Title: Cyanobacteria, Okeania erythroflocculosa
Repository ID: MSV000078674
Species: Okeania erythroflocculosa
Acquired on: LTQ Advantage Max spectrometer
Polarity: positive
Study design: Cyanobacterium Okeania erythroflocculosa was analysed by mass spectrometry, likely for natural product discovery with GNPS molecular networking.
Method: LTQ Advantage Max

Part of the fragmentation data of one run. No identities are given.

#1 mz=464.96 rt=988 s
**DOMINANT [over 60%]** 448.4790 421.4614 451.3339
**MAJOR [25 to 60%]** 443.9709 404.1111 371.1850 319.1721 393.3243 447.4818 436.1241 299.0775 429.2352 249.1668 450.3321 244.2370 230.2317 456.3192 332.1616 409.3972
**MINOR [5 to 25%]** 446.2848 387.1892 426.2792 227.2101 406.2010 361.3743 239.9346 454.4452 385.4668

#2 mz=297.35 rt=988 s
**DOMINANT [over 60%]** 279.0887
**MAJOR [25 to 60%]** 264.9600 288.8140
**MINOR [5 to 25%]** 121.1451 166.9449 287.2753 232.8928 260.1485 188.0919 251.2622 183.1081 203.0831 185.0186 171.1865 255.1717 227.2368 241.0662 122.8422 173.1865 134.9109 224.8338 269.3083
**TRACE [up to 5%]** 137.1354 203.9347 238.1994 255.9567 125.0735 210.9902

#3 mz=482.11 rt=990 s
**DOMINANT [over 60%]** 464.3976 184.0687
**MAJOR [25 to 60%]** 383.2519 455.4761
**MINOR [5 to 25%]** 468.2700 467.2070 415.3689 285.0517 384.3595 361.1539 439.2295 466.1543
**TRACE [up to 5%]** 358.1984 195.1801 472.8378 454.4522 421.4526 372.2753

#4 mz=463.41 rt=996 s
**DOMINANT [over 60%]** 453.9357
**MAJOR [25 to 60%]** 327.3381 448.3195 435.1794 437.3163
**MINOR [5 to 25%]** 449.1488 419.4012 421.0035 451.9543 436.1494 388.9664 421.6641 404.4247 405.1179 263.7101 420.3001
**TRACE [up to 5%]** 424.0717

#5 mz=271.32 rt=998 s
**DOMINANT [over 60%]** 238.9958
**MINOR [5 to 25%]** 241.9351 215.2329 243.1013 146.9324 253.7272 142.9025 134.9211 181.1520 190.1404
**TRACE [up to 5%]** 210.2531 227.9967 256.2027 252.7315 200.0871 220.8609

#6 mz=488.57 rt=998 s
**DOMINANT [over 60%]** 203.0567
**MAJOR [25 to 60%]** 259.0483 204.0494 260.1112 184.9611
**MINOR [5 to 25%]** 326.1211 186.0086
**TRACE [up to 5%]** 407.7594 473.2809 445.1497 431.3638 325.2415 470.4096 416.3153

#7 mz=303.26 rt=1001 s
**DOMINANT [over 60%]** 285.2532
**MINOR [5 to 25%]** 240.1526 260.1954
**TRACE [up to 5%]** 265.0276 104.0507 266.8473

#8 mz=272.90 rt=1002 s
**DOMINANT [over 60%]** 254.3100 255.1527
**MAJOR [25 to 60%]** 99.8719 190.1067
**MINOR [5 to 25%]** 236.9148 230.9717 240.1476 88.1232 260.0994 200.0765 186.0016 234.1788 158.1712 208.7547 143.1537 133.1721 175.0117 186.9095 211.9084 135.1371 153.1851 170.1670
**TRACE [up to 5%]** 258.7329 203.2296 227.0106 210.1763

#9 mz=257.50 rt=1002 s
**DOMINANT [over 60%]** 87.9177
**MAJOR [25 to 60%]** 89.0307
**MINOR [5 to 25%]** 102.0152 103.0542 213.2072
**TRACE [up to 5%]** 239.2062

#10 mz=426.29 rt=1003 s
**DOMINANT [over 60%]** 416.6609
**MAJOR [25 to 60%]** 417.3419 394.7345
**MINOR [5 to 25%]** 403.7004 395.4595 404.4509
**TRACE [up to 5%]** 185.1124 228.9576

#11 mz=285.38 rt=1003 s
**DOMINANT [over 60%]** 270.7915 229.2079 95.0176 267.0941 211.0260 109.0834
**MAJOR [25 to 60%]** 256.9456 276.1136 96.9544 123.0544 111.0750 137.0629
**MINOR [5 to 25%]** 270.1543 253.0624 88.0908 223.1181 102.9894 89.0284 234.9414 117.1072 176.9622 248.2350 240.2861 252.2068 102.0070 250.0215 204.1003 268.0322

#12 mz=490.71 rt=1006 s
**DOMINANT [over 60%]** 430.2862
**MAJOR [25 to 60%]** 431.4414 447.3013 462.4535 432.0543 463.4648 461.7677 473.2495 434.3539 476.4533 472.1207 458.2749
**MINOR [5 to 25%]** 178.9984 259.2583 433.6789 407.2822 366.8685 394.3682 481.6595 263.9859 435.1367 477.2755 302.0682 260.2811 401.2050 459.4290 390.3525 356.1741

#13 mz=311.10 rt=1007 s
**DOMINANT [over 60%]** 237.2384 134.9709 219.1709
**MAJOR [25 to 60%]** 293.1569 121.0475 265.1662 302.7801 122.9301
**MINOR [5 to 25%]** 94.9744 107.0401 285.0720 275.0942 111.0780 283.3311 186.9345 294.7476 279.3502 177.0827 144.9953 151.0613 152.9302 168.9409 97.0440 296.2215 174.9019 129.0642 267.1426 138.9960

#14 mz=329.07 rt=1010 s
**DOMINANT [over 60%]** 237.1377
**MAJOR [25 to 60%]** 311.2568 255.0372 219.2507
**MINOR [5 to 25%]** 252.7641 135.1670
**TRACE [up to 5%]** 137.0321 298.9238 320.1888 268.1695 123.0239 285.2219 258.2559

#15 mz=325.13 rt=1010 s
**DOMINANT [over 60%]** 307.2505 293.1866
**MAJOR [25 to 60%]** 275.1547 252.1152 282.0869
**MINOR [5 to 25%]** 316.7263 244.2455 265.9828 261.8354 310.2606 187.0355 297.2487 311.0919 189.0825 214.9593 197.2306 268.9864 299.1853
**TRACE [up to 5%]** 199.1735 229.0518 177.1620 111.0062 287.3470 315.0302 308.1478 144.0902

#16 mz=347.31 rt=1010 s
**DOMINANT [over 60%]** 265.1898 315.2417 249.1369
**MAJOR [25 to 60%]** 329.1346 278.1013 317.3277
**MINOR [5 to 25%]** 234.8812 263.1290 305.0474 330.0763 246.0086
**TRACE [up to 5%]** 259.2185 221.1690 247.3041 301.2448 293.8821 233.1654 263.9682

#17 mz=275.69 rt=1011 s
**DOMINANT [over 60%]** 257.1452
**MAJOR [25 to 60%]** 132.9797 146.9845 159.1284 173.0695 104.9969 171.1357
**MINOR [5 to 25%]** 197.1342 131.0212 215.2203 161.0467 118.9274 211.0452 229.1543 238.7807 185.1128 233.2357 148.1462 187.1904 160.0748 95.0090 117.0967 193.0787 135.0905 247.2568 169.0112 107.0947 109.1425

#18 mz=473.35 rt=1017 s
**DOMINANT [over 60%]** 311.2158
**MAJOR [25 to 60%]** 455.1034 419.3477
**MINOR [5 to 25%]** 437.2618 237.1595 345.2951 219.1367 327.2966 363.1685 381.1605 401.3378
**TRACE [up to 5%]** 255.1564 183.1384 353.2236 321.2728 201.2104 383.1501

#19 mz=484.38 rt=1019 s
**DOMINANT [over 60%]** 403.3520
**MAJOR [25 to 60%]** 252.2569
**MINOR [5 to 25%]** 260.3028 370.3557 333.1075
**TRACE [up to 5%]** 447.1645 285.1661 475.3625

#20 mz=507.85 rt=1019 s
**DOMINANT [over 60%]** 195.0536
**MAJOR [25 to 60%]** 489.2646 490.2538 415.2752
**MINOR [5 to 25%]** 480.3042 457.9515 184.1314 176.9512 498.4824 276.3441 279.1247 426.2296 433.3137 434.3179 337.2018 463.2882 479.3458 416.3018 323.2350
**TRACE [up to 5%]** 493.3871 314.3210 449.4026 353.3242 196.0797 320.9188 332.1050 409.3815 473.9210

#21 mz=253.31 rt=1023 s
**DOMINANT [over 60%]** 156.0098
**MAJOR [25 to 60%]** 235.0493 243.7468
**MINOR [5 to 25%]** 147.0680 225.1773 251.2800 197.1114 226.0623 217.2166 211.7722 118.9563 229.9604 95.1118 150.0606 219.0505 148.0871 81.0705 97.1105 238.2564 189.0388 168.0395
**TRACE [up to 5%]** 223.2068 209.1075 109.0287 204.2025

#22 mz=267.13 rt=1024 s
**DOMINANT [over 60%]** 235.1508
**MINOR [5 to 25%]** 249.2406 217.1427 210.9299 177.1073 178.9330 239.1047
**TRACE [up to 5%]** 175.2009 97.0503 164.9681 136.9382

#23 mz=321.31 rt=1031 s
**DOMINANT [over 60%]** 151.0081 303.2720
**MINOR [5 to 25%]** 179.1600 261.3011 265.0991 139.1316 233.2385 187.0877 275.2881 251.2143 147.1342 122.9885 285.2416 165.0684
**TRACE [up to 5%]** 109.1042 149.0883 106.9190 215.2493 119.1404 205.2188 159.1548 279.2108 167.1180 121.1091

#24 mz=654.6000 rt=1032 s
**DOMINANT [over 60%]** 636.0981
**MAJOR [25 to 60%]** 611.3474 610.1495 623.4067 622.2214
**MINOR [5 to 25%]** 567.4098 636.9948 561.5168 637.6541 550.5856 605.2913 382.9538 596.3942 642.4351 568.6874 592.3936 582.1731 426.4087 459.2622 604.0087 578.2039 580.4274 531.5504 547.5527 581.2407 493.0476 626.2273 577.5701

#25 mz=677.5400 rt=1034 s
**DOMINANT [over 60%]** 515.3557
**MAJOR [25 to 60%]** 516.4597
**MINOR [5 to 25%]** 365.1414 421.2263 347.1573

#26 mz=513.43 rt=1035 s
**DOMINANT [over 60%]** 259.1264 185.0484 417.4182 351.1594
**MAJOR [25 to 60%]** 495.5010
**MINOR [5 to 25%]** 485.1390 486.2384 203.0068 352.1870 496.4152 445.0593 477.3958 267.7223 494.2850 260.1193 186.0525 379.8259 478.5380 254.1899 359.1608
**TRACE [up to 5%]** 305.3795 393.7900 498.2400 481.0178 455.4882 460.6633 337.7954 213.8932

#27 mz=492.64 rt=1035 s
**DOMINANT [over 60%]** 474.4083 433.3846
**MAJOR [25 to 60%]** 449.4489 483.5658 406.3936 351.1382 475.4068 448.3651 400.3744 399.3077 432.1714 465.4589 289.2103 347.4288 455.4805 303.0697 462.7738
**MINOR [5 to 25%]** 477.2159 251.9717 456.2974 454.1375 158.8730 368.9784 304.8359 417.0798 264.9552 478.3765 160.0208

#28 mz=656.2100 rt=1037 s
**DOMINANT [over 60%]** 623.2711 637.5900 624.4260
**MAJOR [25 to 60%]** 638.5527 428.2995 568.4076 629.4802 515.1778
**MINOR [5 to 25%]** 446.4144 615.6657 641.2162 235.9984 581.4291 627.4395 628.8600 597.6480 569.2926 567.1620 583.1769 639.6110 526.3885 535.0774 612.1797 360.0208 611.3502 575.2056 578.6720 626.4381

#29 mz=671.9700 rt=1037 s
**DOMINANT [over 60%]** 656.1960
**MAJOR [25 to 60%]** 657.2572 639.2646 653.2972
**MINOR [5 to 25%]** 654.4496 621.2134 640.3639
**TRACE [up to 5%]** 569.5985 611.3052

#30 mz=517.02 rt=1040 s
**DOMINANT [over 60%]** 347.3348
**MAJOR [25 to 60%]** 457.4961 489.2970 499.2332 456.5144
**MINOR [5 to 25%]** 498.3381 427.0679 458.3539 486.3180 488.2169 445.3590 503.1475 439.1595 474.3708 493.1911 374.9410 380.9716 462.3705 424.1846 263.9095 381.9530 502.4073 410.3176 275.2498 487.2408 443.9656 372.3061 461.3780

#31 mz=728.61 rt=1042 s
**DOMINANT [over 60%]** 631.4281
**MAJOR [25 to 60%]** 632.5190
**MINOR [5 to 25%]** 684.4988 685.4467 587.4800

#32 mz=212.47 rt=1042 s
**DOMINANT [over 60%]** 195.2344 177.0638
**MINOR [5 to 25%]** 142.0659 128.0605 95.0517 156.1658 96.9163
**TRACE [up to 5%]** 113.9669 111.0493 137.0017 135.0907 121.0544 125.0706 123.0941 81.0491 99.9598

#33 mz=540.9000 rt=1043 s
**DOMINANT [over 60%]** 512.4561
**MAJOR [25 to 60%]** 511.7282 203.1415 522.2842 440.5108
**MINOR [5 to 25%]** 499.7016 509.5419 502.8685 468.4933 504.3866 455.4577 475.9265 526.5786 462.3038 483.3440 525.6100 469.2936 276.2195 205.1392 234.8453 423.3200 497.2624 377.2957 426.3678 347.3691 259.2462 264.8652 367.2454

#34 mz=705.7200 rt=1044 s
**DOMINANT [over 60%]** 687.2474
**MAJOR [25 to 60%]** 673.3655 688.3962 655.3105 690.7234 661.0660
**MINOR [5 to 25%]** 435.1533 491.4036 455.2729 563.4143 671.8156 645.3320 572.1831 569.2354 552.0908 611.7161 652.1692 378.3984 630.8470 409.2096 429.0244 364.4285 597.3894 621.3014 675.2272 556.9570 562.3542 423.2564

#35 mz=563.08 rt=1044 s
**DOMINANT [over 60%]** 427.4395
**MAJOR [25 to 60%]** 293.0602
**MINOR [5 to 25%]** 426.3717
**TRACE [up to 5%]** 545.4578 293.8864 527.2495 549.2534

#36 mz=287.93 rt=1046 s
**DOMINANT [over 60%]** 203.1616 177.1596
**MAJOR [25 to 60%]** 189.1581 231.2110 269.1743 120.9912
**MINOR [5 to 25%]** 178.1038 217.1366 109.1147 204.2619 227.1554 213.1652 161.1714 191.1893 211.2557 175.0671 176.1145 186.9352
**TRACE [up to 5%]** 173.1817 170.8062 218.9509 110.9922

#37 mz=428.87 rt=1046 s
**DOMINANT [over 60%]** 312.1818 414.1070
**MAJOR [25 to 60%]** 409.9383 252.2638 135.0299 382.7757 399.7742 385.0752 343.1490 344.3817 184.0468
**MINOR [5 to 25%]** 293.3242 316.9171 413.1127 386.4767 270.1272 299.1856 415.4768 359.2168 412.1896 259.0173 414.7239 267.0148 264.8381 371.8028 272.1412 183.1979 191.1580

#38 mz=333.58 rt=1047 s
**DOMINANT [over 60%]** 315.0856 286.7173
**MAJOR [25 to 60%]** 119.1245 325.2414 255.2630 235.2081 214.7527 282.0795 282.8448 236.0340 233.9719
**MINOR [5 to 25%]** 227.2411 303.2315 221.0221 278.2805 289.7086 310.3282 149.9207 304.9874 297.2148 311.7234 321.9815 200.0167

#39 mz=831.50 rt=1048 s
**DOMINANT [over 60%]** 560.9305 558.9866 814.4987
**MAJOR [25 to 60%]** 813.4904 674.5686 560.1720 587.6813 621.4159 673.5737 773.3137
**MINOR [5 to 25%]** 781.0482 577.9388 580.8903 695.2012 652.0317 660.2824 821.7047 796.1150 721.5841 713.5642 771.5638 456.2318 729.4431 716.6308 683.5094 733.1813 677.2147 799.4293

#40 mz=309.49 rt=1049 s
**DOMINANT [over 60%]** 291.3107
**MAJOR [25 to 60%]** 307.1148 270.1010
**MINOR [5 to 25%]** 265.1661 298.1614 302.7524 271.0624 297.0217 280.2303 298.8033 241.9843 299.9956 292.2085 262.9789 277.0690 283.8272 162.1312

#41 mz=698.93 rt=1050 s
**DOMINANT [over 60%]** 680.2206 601.6193 602.6260
**MAJOR [25 to 60%]** 640.4014 666.9604 551.3840 666.1488 655.4684 681.2411 672.9958
**MINOR [5 to 25%]** 649.2286 584.2002 558.7219 670.5242 598.7872 403.2052 595.3900 622.1055 617.7733 679.1694 599.7545 671.6010 605.3466 414.0501 418.4816 444.7205 474.0290 662.0383

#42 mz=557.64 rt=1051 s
**DOMINANT [over 60%]** 508.7462
**MAJOR [25 to 60%]** 535.3312 529.5024
**MINOR [5 to 25%]** 527.4874 501.4639 498.8601 422.8330 420.6967 513.3051 509.9377 540.1920 319.2213 498.2494 548.3049 424.9324 427.0264 458.1731 502.2120 485.9511 373.0027 500.5568 318.0966
**TRACE [up to 5%]** 539.3019 198.9904 542.4821

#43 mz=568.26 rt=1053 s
**DOMINANT [over 60%]** 433.1051 549.7845
**MAJOR [25 to 60%]** 433.7791 540.2292 431.9830 538.4020 523.5118 509.9196 270.9174 446.1380 519.3926 563.9635
**MINOR [5 to 25%]** 494.0690 537.3624 530.5358 381.3781 234.9589 554.3286 295.9190 506.1191 525.4546 547.7600 343.9587 252.7238 535.1465 441.4407 566.1901 507.3893

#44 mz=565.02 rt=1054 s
**DOMINANT [over 60%]** 293.1774 294.2903
**MAJOR [25 to 60%]** 537.3207
**MINOR [5 to 25%]** 429.8106 519.5266 429.1579 547.4161 357.8398 521.2429 546.5520 492.3979 341.2090 529.3931 532.4777 504.9399
**TRACE [up to 5%]** 518.6340 493.4521 356.9459 545.9067 538.3823 528.2993 271.9061

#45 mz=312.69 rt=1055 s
**DOMINANT [over 60%]** 294.3381
**MINOR [5 to 25%]** 295.3387 186.1097 109.1400
**TRACE [up to 5%]** 95.0661 239.0844 257.2567 123.1119 207.2006 271.3057

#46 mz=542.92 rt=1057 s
**DOMINANT [over 60%]** 486.1701 499.4333 525.3357 515.1943 470.4540
**MAJOR [25 to 60%]** 407.2001 442.4586 501.2270 454.8596 443.4045 483.2441 407.8503 469.6950 529.3431 497.9037
**MINOR [5 to 25%]** 184.0732 534.6261 431.1083 524.3408 514.0107 471.4018 500.4513 488.1111 427.1920 410.2598 444.2916 235.1269 389.2989

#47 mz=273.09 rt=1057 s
**DOMINANT [over 60%]** 213.1810 215.0742 245.2723
**MAJOR [25 to 60%]** 247.0148 196.9106 153.1216 199.2526 195.2519 211.2522 223.0993 230.7510 173.1727 216.9712
**MINOR [5 to 25%]** 100.8853 232.0623 161.1072 169.1534 177.0775 81.0702 194.2386 149.1752 217.8654

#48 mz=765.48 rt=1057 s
**DOMINANT [over 60%]** 607.2734 733.3317 434.9199 721.2482
**MAJOR [25 to 60%]** 747.8568 746.9359 603.2764 495.1770 605.2141 477.4489
**MINOR [5 to 25%]** 682.6588 539.3613 734.1012 722.4119 746.2448 729.4816 675.0469 480.2763 711.1747 630.3787 693.5532 546.8677 709.9150 730.6149 738.0557 303.1006 531.8784 691.2797

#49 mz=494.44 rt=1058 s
**DOMINANT [over 60%]** 236.1682
**MAJOR [25 to 60%]** 476.3275
**MINOR [5 to 25%]** 477.4291 339.3207 237.1329 162.1551
**TRACE [up to 5%]** 144.0222

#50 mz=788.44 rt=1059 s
**DOMINANT [over 60%]** 673.4700
**MAJOR [25 to 60%]** 728.5155
**MINOR [5 to 25%]** 674.4677 613.5089 729.5956
**TRACE [up to 5%]** 727.8690

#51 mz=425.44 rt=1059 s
**DOMINANT [over 60%]** 416.2519
**MINOR [5 to 25%]** 235.1113 252.9063 407.3178 217.1076 290.1522
**TRACE [up to 5%]** 270.7325
